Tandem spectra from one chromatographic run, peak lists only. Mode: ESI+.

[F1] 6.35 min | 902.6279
{150.157, 4831}
{227.008, 1500}
{333.278, 1500}
{346.283, 2110}
{494.521, 1389}
{501.467, 1500}
{545.471, 1389}
{661.606, 4888}
{663.599, 1666}
{748.678, 1777}
{823.712, 1500}
{826.468, 2110}
{831.788, 1999}
{832.748, 1444}
{898.782, 3776}
{899.437, 2665}
{899.798, 8889}
{900.819, 10000}

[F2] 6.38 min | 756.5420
{256.135, 681}
{274.144, 558}
{292.155, 416}
{302.141, 651}
{317.173, 447}
{320.150, 3154}
{321.154, 574}
{360.142, 699}
{472.266, 1710}
{473.273, 546}
{532.288, 376}
{584.390, 2507}
{585.397, 781}
{644.409, 1260}
{645.419, 679}
{696.520, 2207}
{697.521, 1093}
{756.539, 10000}

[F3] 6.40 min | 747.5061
{205.086, 1870}
{233.084, 1785}
{251.094, 5903}
{269.106, 1904}
{312.147, 2152}
{424.287, 1315}
{554.404, 1443}
{575.355, 1990}
{576.390, 2374}
{666.531, 3108}
{667.535, 1451}
{687.485, 3289}
{688.510, 10000}
{689.518, 2988}
{690.508, 1068}
{744.543, 3826}
{745.541, 4294}
{747.506, 4619}

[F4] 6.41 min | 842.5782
{279.087, 3938}
{282.148, 2042}
{300.160, 4636}
{318.172, 2050}
{328.150, 1323}
{346.166, 4272}
{498.283, 1294}
{558.299, 2500}
{610.405, 2355}
{670.435, 1875}
{671.448, 2129}
{730.443, 1562}
{761.604, 1919}
{782.556, 4426}
{783.583, 6997}
{784.588, 2028}
{785.582, 1359}
{842.580, 10000}

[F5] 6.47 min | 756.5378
{150.156, 10000}
{151.158, 1195}
{274.194, 1285}
{302.197, 1085}
{320.213, 2093}
{360.207, 1175}
{472.353, 3217}
{501.412, 917}
{532.390, 1078}
{535.426, 975}
{584.500, 3241}
{585.511, 1744}
{644.539, 2493}
{645.539, 1421}
{647.567, 1595}
{696.650, 2738}
{697.652, 2022}
{753.614, 1744}

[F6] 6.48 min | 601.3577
{150.156, 3369}
{298.280, 3693}
{312.241, 3044}
{317.232, 5108}
{319.239, 5000}
{329.241, 4564}
{330.244, 3260}
{433.257, 5108}
{516.061, 4889}
{537.495, 10000}
{538.494, 5544}
{546.623, 4889}

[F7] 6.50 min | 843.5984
{272.216, 5312}
{279.141, 5658}
{300.215, 5105}
{305.205, 4692}
{310.209, 3863}
{346.230, 9797}
{347.238, 5105}
{386.234, 3589}
{489.372, 6072}
{601.527, 6418}
{670.557, 4139}
{730.596, 3656}
{731.618, 7105}
{733.623, 4553}
{782.707, 5173}
{783.738, 10000}
{784.735, 4002}
{786.734, 5932}

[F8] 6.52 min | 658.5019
{179.105, 1394}
{207.108, 2484}
{225.122, 4531}
{345.276, 2484}
{361.298, 1351}
{377.256, 1939}
{401.306, 1678}
{434.341, 3661}
{435.319, 1460}
{437.299, 3637}
{489.408, 4053}
{545.464, 1764}
{546.476, 3573}
{547.490, 3115}
{549.440, 10000}
{550.451, 2135}
{601.558, 8716}
{656.609, 3857}

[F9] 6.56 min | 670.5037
{316.236, 621}
{334.251, 1490}
{335.253, 347}
{428.400, 620}
{429.398, 295}
{446.417, 5427}
{447.422, 1195}
{558.584, 10000}
{559.588, 3363}
{560.591, 730}
{601.581, 229}

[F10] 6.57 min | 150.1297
{120.127, 238}
{134.147, 1476}
{135.156, 10000}
{136.160, 1041}

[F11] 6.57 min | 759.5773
{274.249, 482}
{320.270, 963}
{360.279, 357}
{405.337, 565}
{423.359, 2409}
{472.442, 373}
{517.509, 699}
{535.527, 3761}
{536.530, 1531}
{584.619, 351}
{645.681, 530}
{647.690, 10000}
{648.695, 4060}
{649.696, 1223}
{696.781, 399}
{756.817, 7742}
{757.317, 5769}
{757.828, 4417}

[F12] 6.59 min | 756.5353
{150.186, 1783}
{235.157, 899}
{320.273, 2790}
{321.277, 1174}
{423.353, 762}
{535.536, 930}
{536.515, 732}
{575.639, 3644}
{576.656, 1159}
{641.846, 869}
{644.652, 1341}
{647.691, 10000}
{648.704, 1524}
{672.453, 747}
{696.781, 701}
{697.777, 1022}
{753.756, 4572}
{754.762, 3322}

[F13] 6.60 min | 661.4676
{150.185, 2346}
{212.208, 1732}
{225.164, 3359}
{335.301, 1589}
{361.358, 1408}
{377.346, 3936}
{378.349, 2130}
{425.270, 1480}
{489.506, 3250}
{491.386, 1625}
{546.592, 2093}
{549.545, 7364}
{575.624, 1768}
{601.687, 2057}
{602.679, 1516}
{658.206, 1732}
{658.748, 3359}
{659.738, 10000}

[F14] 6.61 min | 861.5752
{212.199, 3125}
{247.191, 3100}
{293.215, 2787}
{305.218, 3803}
{311.229, 5705}
{351.240, 4950}
{367.307, 2630}
{631.655, 2708}
{689.681, 4220}
{690.679, 2813}
{691.695, 2995}
{801.848, 6435}
{802.848, 4455}
{803.868, 6122}
{804.866, 3230}
{857.945, 2865}
{858.938, 3542}
{859.948, 10000}

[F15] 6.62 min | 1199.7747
{219.260, 3662}
{575.644, 4380}
{576.645, 3726}
{645.695, 2680}
{647.711, 3726}
{759.865, 2157}
{899.950, 2222}
{900.956, 2484}
{919.905, 1895}
{921.940, 9737}
{922.934, 6078}
{923.950, 2811}
{954.378, 2484}
{1088.183, 2418}
{1160.028, 2614}
{1196.181, 4641}
{1197.202, 5622}
{1198.207, 10000}

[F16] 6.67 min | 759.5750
{403.406, 698}
{423.351, 1246}
{431.404, 1565}
{432.396, 1127}
{433.395, 666}
{515.563, 2124}
{516.561, 734}
{517.504, 873}
{535.516, 4116}
{536.526, 1252}
{645.673, 1979}
{646.676, 793}
{647.680, 10000}
{648.685, 3145}
{649.687, 1210}
{756.800, 2831}
{757.305, 2437}
{757.839, 7801}

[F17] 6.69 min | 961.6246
{257.208, 2644}
{267.198, 2340}
{275.225, 2302}
{285.213, 5034}
{303.235, 6050}
{313.220, 2245}
{321.246, 2979}
{331.235, 4443}
{349.253, 10000}
{367.276, 2664}
{388.306, 2379}
{726.747, 3521}
{786.799, 2207}
{898.962, 3235}
{899.964, 3987}
{901.921, 2979}
{959.001, 7363}
{960.013, 8706}

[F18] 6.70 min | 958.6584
{285.214, 5741}
{296.267, 3687}
{303.229, 6449}
{314.285, 4012}
{331.236, 4506}
{342.292, 4767}
{349.252, 9181}
{360.304, 3040}
{406.331, 4135}
{614.582, 4043}
{615.592, 2839}
{726.749, 5368}
{786.790, 3287}
{839.925, 2902}
{898.953, 10000}
{899.970, 5155}
{901.925, 5465}
{956.992, 3781}

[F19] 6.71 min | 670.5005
{159.018, 3412}
{345.333, 3118}
{361.352, 8118}
{383.341, 3061}
{385.374, 3823}
{389.366, 8590}
{390.372, 3061}
{446.411, 8181}
{558.579, 10000}
{559.578, 4531}
{605.690, 2825}
{648.335, 7531}
{648.659, 3708}
{649.003, 4119}
{663.442, 2825}
{667.353, 3412}
{667.744, 4767}
{668.866, 3823}

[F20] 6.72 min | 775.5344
{150.183, 1354}
{267.182, 4094}
{268.183, 1709}
{285.194, 2846}
{477.379, 1432}
{478.381, 1062}
{551.474, 4263}
{589.546, 1508}
{590.549, 1123}
{605.614, 1477}
{607.560, 1308}
{663.641, 10000}
{664.648, 3140}
{665.654, 2907}
{717.781, 2370}
{719.729, 2077}
{772.841, 1724}
{773.833, 2846}

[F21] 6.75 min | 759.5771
{150.182, 229}
{311.188, 205}
{405.333, 583}
{423.349, 1057}
{424.350, 240}
{515.561, 205}
{517.501, 381}
{518.500, 229}
{535.507, 4243}
{536.513, 1863}
{645.679, 237}
{646.678, 224}
{647.673, 10000}
{648.677, 3555}
{649.678, 711}
{756.799, 503}
{757.311, 277}
{757.826, 1179}

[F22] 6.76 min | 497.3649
{329.282, 2474}
{455.537, 4058}
{494.604, 5643}
{495.577, 10000}

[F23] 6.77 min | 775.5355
{175.140, 2156}
{221.164, 2211}
{267.185, 4404}
{285.198, 2954}
{335.335, 1648}
{391.414, 1740}
{477.379, 1993}
{493.445, 1740}
{549.523, 1504}
{551.471, 3027}
{605.603, 2808}
{607.558, 2446}
{663.644, 10000}
{664.646, 3987}
{665.645, 3027}
{717.775, 5600}
{718.784, 1449}
{773.843, 4150}

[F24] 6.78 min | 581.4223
{136.161, 3181}
{150.179, 3725}
{180.163, 7360}
{313.290, 6362}
{314.289, 7998}
{341.332, 7360}
{485.819, 3635}
{527.547, 3725}
{537.622, 3545}
{577.636, 4182}
{578.639, 10000}
{578.856, 5725}
{579.638, 4907}
{579.861, 2727}

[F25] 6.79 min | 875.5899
{259.189, 4573}
{277.204, 4175}
{287.191, 3634}
{305.210, 6269}
{323.225, 10000}
{324.231, 2072}
{588.555, 2780}
{643.640, 2349}
{700.719, 4494}
{701.716, 2164}
{703.683, 3257}
{704.690, 2421}
{812.883, 4473}
{813.886, 2693}
{815.851, 9983}
{816.856, 4044}
{872.927, 9519}
{873.929, 7201}

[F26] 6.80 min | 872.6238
{259.189, 3478}
{277.205, 2319}
{287.193, 2082}
{288.260, 1963}
{305.211, 5873}
{323.227, 10000}
{362.288, 3144}
{531.479, 1997}
{588.557, 3759}
{643.646, 3227}
{700.719, 4854}
{701.721, 2201}
{703.679, 3128}
{812.884, 6572}
{813.890, 3332}
{815.848, 8921}
{816.849, 2075}
{870.913, 4310}

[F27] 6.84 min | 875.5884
{259.191, 2522}
{277.205, 2889}
{287.195, 2124}
{305.213, 4562}
{323.228, 10000}
{531.480, 1826}
{643.645, 3082}
{644.651, 1557}
{700.723, 1888}
{703.690, 2301}
{755.811, 1778}
{756.809, 1372}
{812.888, 1977}
{813.895, 1370}
{815.854, 6087}
{816.855, 2777}
{872.932, 4503}
{873.938, 3196}

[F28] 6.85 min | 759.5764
{150.184, 565}
{212.195, 424}
{227.027, 398}
{405.344, 398}
{417.368, 584}
{423.349, 1521}
{424.357, 1052}
{517.495, 712}
{518.502, 334}
{535.515, 4199}
{536.521, 848}
{537.523, 359}
{647.678, 10000}
{648.680, 3634}
{649.688, 770}
{734.572, 327}
{756.816, 514}
{757.830, 1463}

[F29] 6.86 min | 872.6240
{241.174, 1708}
{259.193, 3690}
{277.208, 4365}
{287.192, 3878}
{305.210, 5082}
{323.228, 10000}
{362.288, 2928}
{531.479, 1837}
{588.558, 2340}
{643.642, 3714}
{700.721, 5586}
{703.686, 2623}
{755.812, 3409}
{812.890, 7076}
{813.892, 3573}
{815.852, 9476}
{816.858, 3092}
{870.916, 3507}

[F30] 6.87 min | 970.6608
{308.276, 4193}
{326.293, 4463}
{336.284, 2427}
{354.297, 3890}
{372.313, 3444}
{400.320, 3524}
{418.337, 6402}
{626.590, 3194}
{627.588, 2818}
{738.753, 5332}
{739.756, 2958}
{798.798, 3697}
{799.804, 2478}
{850.918, 2514}
{851.928, 2461}
{910.961, 10000}
{911.974, 6464}
{912.977, 2478}

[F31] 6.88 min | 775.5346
{150.184, 3269}
{221.161, 1837}
{249.163, 3798}
{267.184, 5541}
{489.481, 1806}
{493.451, 1806}
{603.601, 3206}
{605.613, 1774}
{663.643, 4701}
{664.656, 3549}
{665.644, 3300}
{713.805, 1774}
{715.761, 2677}
{717.770, 2926}
{771.850, 1743}
{772.832, 2708}
{773.341, 1899}
{773.840, 10000}

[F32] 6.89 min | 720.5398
{234.231, 2389}
{262.229, 2583}
{278.236, 6249}
{280.248, 1858}
{324.260, 4833}
{390.403, 1787}
{392.417, 1752}
{436.417, 2956}
{452.455, 3381}
{496.469, 8404}
{498.467, 1770}
{502.578, 1770}
{548.587, 3362}
{608.626, 10000}
{609.637, 4160}
{610.629, 2814}
{717.785, 3557}
{718.785, 2160}

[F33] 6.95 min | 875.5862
{259.146, 2428}
{277.158, 3501}
{287.145, 2388}
{305.160, 3481}
{323.172, 7886}
{324.174, 1777}
{362.229, 1388}
{588.457, 1576}
{589.464, 1207}
{643.532, 1697}
{700.600, 2126}
{703.567, 1382}
{812.742, 2012}
{813.750, 2695}
{815.718, 2253}
{816.718, 2488}
{872.784, 10000}
{873.785, 5996}

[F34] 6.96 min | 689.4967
{353.189, 844}
{375.287, 951}
{377.302, 1306}
{378.304, 569}
{403.318, 5953}
{404.322, 595}
{409.262, 516}
{465.323, 5109}
{466.329, 1511}
{467.341, 711}
{521.406, 578}
{577.477, 10000}
{578.481, 3155}
{579.488, 4453}
{580.500, 1787}
{589.557, 533}
{686.622, 817}
{687.647, 1972}

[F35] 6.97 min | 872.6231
{259.144, 4306}
{277.164, 2928}
{287.151, 3693}
{288.210, 2316}
{305.161, 3693}
{323.171, 10000}
{334.223, 1909}
{362.225, 1909}
{531.382, 1539}
{588.452, 2014}
{643.534, 1412}
{700.599, 4919}
{760.637, 1828}
{810.727, 1701}
{812.749, 3842}
{813.740, 2395}
{815.710, 6019}
{870.771, 3761}

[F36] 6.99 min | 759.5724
{150.156, 943}
{405.264, 874}
{431.328, 1024}
{432.319, 1564}
{475.388, 897}
{515.470, 1288}
{516.466, 1886}
{533.419, 1024}
{535.410, 759}
{645.571, 1771}
{646.566, 943}
{647.565, 2426}
{648.562, 2047}
{689.623, 977}
{691.633, 2345}
{692.636, 1690}
{702.641, 771}
{757.711, 10000}

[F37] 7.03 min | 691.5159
{353.120, 224}
{377.233, 309}
{403.247, 149}
{404.254, 304}
{465.247, 503}
{466.254, 236}
{467.263, 887}
{468.262, 178}
{577.373, 1882}
{578.379, 626}
{579.390, 2676}
{580.392, 1123}
{581.397, 265}
{667.461, 251}
{667.786, 159}
{688.527, 132}
{689.502, 3574}
{691.518, 10000}

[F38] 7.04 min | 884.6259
{150.127, 804}
{282.152, 1238}
{284.165, 718}
{300.165, 721}
{301.166, 586}
{302.179, 595}
{328.157, 1312}
{346.167, 818}
{374.161, 1925}
{488.231, 1030}
{600.352, 3408}
{601.358, 1261}
{712.479, 3823}
{713.484, 1613}
{772.497, 884}
{824.606, 3774}
{825.609, 1796}
{884.627, 10000}

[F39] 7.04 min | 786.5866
{207.103, 2319}
{251.097, 1335}
{261.081, 1910}
{279.090, 8179}
{297.101, 4448}
{505.281, 3843}
{562.339, 1616}
{565.300, 1075}
{617.407, 7036}
{618.409, 1058}
{673.455, 1103}
{674.469, 3838}
{675.468, 1627}
{677.430, 4160}
{729.533, 10000}
{730.531, 2489}
{784.578, 1543}
{786.590, 8643}

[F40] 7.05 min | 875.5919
{150.127, 1212}
{245.087, 1981}
{259.098, 6162}
{260.103, 1760}
{277.111, 3120}
{287.094, 6006}
{305.105, 6240}
{323.117, 10000}
{324.123, 2952}
{379.180, 1970}
{591.321, 1285}
{703.440, 2423}
{815.568, 4868}
{816.576, 2981}
{871.636, 1169}
{872.627, 2161}
{873.633, 2076}
{875.595, 6006}

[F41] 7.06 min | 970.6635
{326.176, 2949}
{354.170, 3533}
{372.181, 1467}
{382.170, 1407}
{418.195, 2739}
{419.195, 1602}
{626.368, 1302}
{686.392, 1288}
{738.497, 2815}
{739.495, 2261}
{798.515, 1737}
{850.624, 1677}
{858.535, 1362}
{859.563, 1288}
{910.642, 2920}
{911.659, 3098}
{912.667, 2455}
{970.669, 10000}

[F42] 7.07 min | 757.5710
{358.236, 619}
{376.249, 738}
{423.198, 948}
{431.252, 1868}
{432.237, 2065}
{433.238, 704}
{515.379, 1964}
{516.386, 942}
{517.373, 738}
{535.327, 823}
{579.399, 676}
{645.445, 2288}
{646.453, 851}
{647.454, 1663}
{648.455, 919}
{691.521, 845}
{713.380, 988}
{757.574, 10000}

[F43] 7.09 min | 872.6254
{209.069, 1638}
{231.099, 1827}
{245.093, 2311}
{259.097, 4495}
{277.116, 2646}
{287.093, 3257}
{288.096, 2311}
{305.107, 7144}
{323.116, 10000}
{379.176, 3340}
{586.341, 1387}
{698.463, 1407}
{700.476, 2437}
{703.438, 1407}
{810.587, 1597}
{815.565, 5190}
{870.619, 3276}
{872.627, 2815}

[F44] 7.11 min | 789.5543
{205.090, 439}
{233.088, 616}
{251.095, 417}
{261.081, 992}
{279.091, 3779}
{280.094, 522}
{297.101, 1807}
{505.281, 1436}
{506.283, 496}
{617.406, 1749}
{618.410, 670}
{677.429, 1251}
{678.439, 569}
{729.534, 2710}
{730.538, 1343}
{786.592, 946}
{787.597, 604}
{789.557, 10000}

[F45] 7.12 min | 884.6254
{282.155, 724}
{284.169, 412}
{300.163, 669}
{302.183, 565}
{328.159, 814}
{346.168, 768}
{374.161, 2000}
{488.227, 948}
{600.355, 2295}
{601.359, 632}
{629.406, 490}
{712.482, 2883}
{713.480, 1241}
{772.506, 1118}
{773.504, 480}
{824.606, 3391}
{825.613, 1584}
{884.630, 10000}

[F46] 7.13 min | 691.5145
{337.128, 297}
{353.120, 549}
{377.232, 362}
{403.247, 356}
{404.251, 371}
{447.226, 356}
{465.250, 2020}
{466.252, 457}
{467.262, 751}
{468.260, 409}
{577.374, 4143}
{578.375, 1718}
{579.384, 2556}
{580.395, 412}
{667.463, 466}
{667.797, 483}
{689.499, 10000}
{691.515, 9419}

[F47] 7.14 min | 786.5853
{205.088, 936}
{233.084, 2141}
{251.095, 1730}
{261.079, 2317}
{279.090, 10000}
{297.100, 5049}
{353.160, 778}
{361.238, 801}
{505.281, 2676}
{617.408, 4719}
{673.465, 880}
{674.466, 1552}
{677.428, 2520}
{678.438, 824}
{729.532, 6299}
{730.540, 1400}
{784.576, 1852}
{786.590, 4468}

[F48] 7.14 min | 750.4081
{441.293, 268}
{469.315, 580}
{471.153, 365}
{487.177, 303}
{489.190, 246}
{505.183, 278}
{631.423, 434}
{653.323, 428}
{654.338, 418}
{655.317, 256}
{693.355, 2156}
{694.351, 1039}
{695.347, 1014}
{709.383, 10000}
{710.389, 3870}
{711.383, 5059}
{712.388, 1002}
{747.557, 259}

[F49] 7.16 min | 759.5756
{281.051, 727}
{299.066, 1755}
{301.058, 644}
{344.971, 800}
{359.027, 644}
{417.239, 571}
{419.232, 602}
{423.211, 582}
{473.292, 1132}
{475.305, 623}
{518.313, 540}
{535.325, 1433}
{536.333, 997}
{647.453, 3198}
{648.456, 1569}
{689.496, 696}
{757.563, 1880}
{759.580, 10000}

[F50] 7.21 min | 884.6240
{282.204, 2549}
{300.224, 2534}
{310.202, 2416}
{328.215, 4696}
{346.235, 2265}
{374.230, 5635}
{488.330, 1896}
{600.466, 6325}
{601.462, 2785}
{629.529, 2433}
{712.612, 8221}
{713.617, 2449}
{772.648, 3675}
{773.655, 2785}
{824.760, 10000}
{825.768, 5285}
{826.754, 2785}
{881.841, 1963}

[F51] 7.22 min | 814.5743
{150.159, 10000}
{151.163, 2403}
{212.167, 1279}
{297.156, 1937}
{353.236, 3255}
{403.318, 1745}
{501.389, 1666}
{521.456, 969}
{554.519, 1047}
{576.442, 1512}
{602.458, 1512}
{641.744, 1551}
{747.320, 969}
{762.762, 1628}
{780.399, 1472}
{811.742, 3371}
{812.273, 1318}
{812.752, 2752}

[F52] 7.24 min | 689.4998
{346.268, 1852}
{375.283, 1951}
{376.290, 1432}
{377.300, 3557}
{403.325, 10000}
{404.327, 4421}
{465.340, 2074}
{466.336, 1260}
{577.491, 4125}
{578.490, 2939}
{579.495, 3162}
{603.601, 1358}
{667.587, 5507}
{667.922, 5928}
{668.248, 4716}
{686.647, 1606}
{687.256, 1407}
{687.651, 7114}

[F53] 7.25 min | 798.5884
{150.159, 730}
{444.283, 1402}
{462.299, 2645}
{463.302, 1251}
{485.373, 673}
{500.361, 1412}
{501.364, 796}
{513.410, 1014}
{556.437, 824}
{557.435, 758}
{574.446, 7848}
{575.448, 2711}
{576.453, 597}
{686.590, 10000}
{687.601, 5241}
{688.606, 1090}
{795.747, 1156}
{796.737, 682}

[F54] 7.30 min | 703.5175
{286.198, 339}
{304.212, 296}
{322.226, 432}
{349.194, 212}
{350.226, 261}
{367.210, 544}
{434.376, 231}
{461.339, 641}
{462.360, 313}
{479.353, 3166}
{480.359, 1131}
{481.359, 268}
{517.408, 234}
{535.422, 263}
{591.501, 10000}
{592.505, 3656}
{593.508, 634}
{647.575, 207}

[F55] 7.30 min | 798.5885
{150.159, 680}
{444.288, 2183}
{445.290, 940}
{462.302, 4482}
{463.309, 705}
{500.359, 1032}
{518.382, 722}
{556.428, 1041}
{557.426, 1075}
{574.444, 10000}
{575.453, 2141}
{576.461, 487}
{612.510, 571}
{630.517, 931}
{686.593, 9265}
{687.601, 4307}
{688.602, 1150}
{796.745, 1250}

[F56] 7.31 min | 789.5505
{233.127, 3761}
{251.139, 2474}
{261.137, 1489}
{279.142, 10000}
{280.140, 1565}
{297.164, 2877}
{417.375, 1414}
{505.376, 3839}
{561.454, 1893}
{573.525, 1439}
{617.524, 4697}
{618.519, 2424}
{677.554, 2626}
{729.669, 4671}
{730.685, 3005}
{785.743, 1666}
{786.761, 4519}
{787.742, 2903}

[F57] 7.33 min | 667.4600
{242.197, 2665}
{283.320, 3332}
{358.290, 3917}
{367.300, 4331}
{383.293, 3583}
{387.315, 2332}
{408.384, 2665}
{555.547, 7833}
{580.889, 3833}
{598.577, 2833}
{613.592, 2166}
{637.391, 3500}
{663.650, 3083}
{664.623, 2749}
{665.601, 10000}

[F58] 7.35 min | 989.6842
{212.161, 6032}
{243.224, 2901}
{430.992, 3131}
{550.435, 2520}
{703.640, 10000}
{704.648, 4429}
{751.762, 2901}
{798.745, 2826}
{799.728, 2368}
{853.756, 5498}
{854.727, 3970}
{939.754, 1985}
{980.434, 3056}
{985.894, 7407}
{986.860, 4123}
{987.887, 9012}

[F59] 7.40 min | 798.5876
{136.115, 573}
{462.220, 810}
{463.207, 352}
{483.272, 475}
{487.295, 1056}
{514.328, 393}
{518.276, 646}
{519.282, 393}
{537.409, 630}
{538.394, 401}
{556.310, 425}
{574.339, 2634}
{575.341, 908}
{686.461, 5000}
{687.456, 2267}
{688.459, 466}
{795.571, 589}
{798.589, 10000}

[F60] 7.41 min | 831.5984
{135.104, 317}
{150.129, 3984}
{365.085, 397}
{391.279, 293}
{477.209, 482}
{495.222, 1208}
{589.343, 982}
{607.348, 1787}
{608.354, 561}
{701.459, 635}
{702.456, 391}
{719.473, 2812}
{720.473, 1367}
{721.494, 299}
{827.606, 342}
{828.618, 360}
{829.609, 708}
{831.599, 10000}

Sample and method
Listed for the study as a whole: unidentified soil organisms, unidentified plant colonizing microorganisms
Acquired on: micrOTOF-Q II
Preparation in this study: Swabs soaked in ethyl acetate used to sample plant surfaces and soil; extracts analysed by LC-MS on a micrOTOF-Q II.
Sample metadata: extract: ethyl acetate; material: leaf swab
Data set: Tomato Plant 3D Swabs with controls
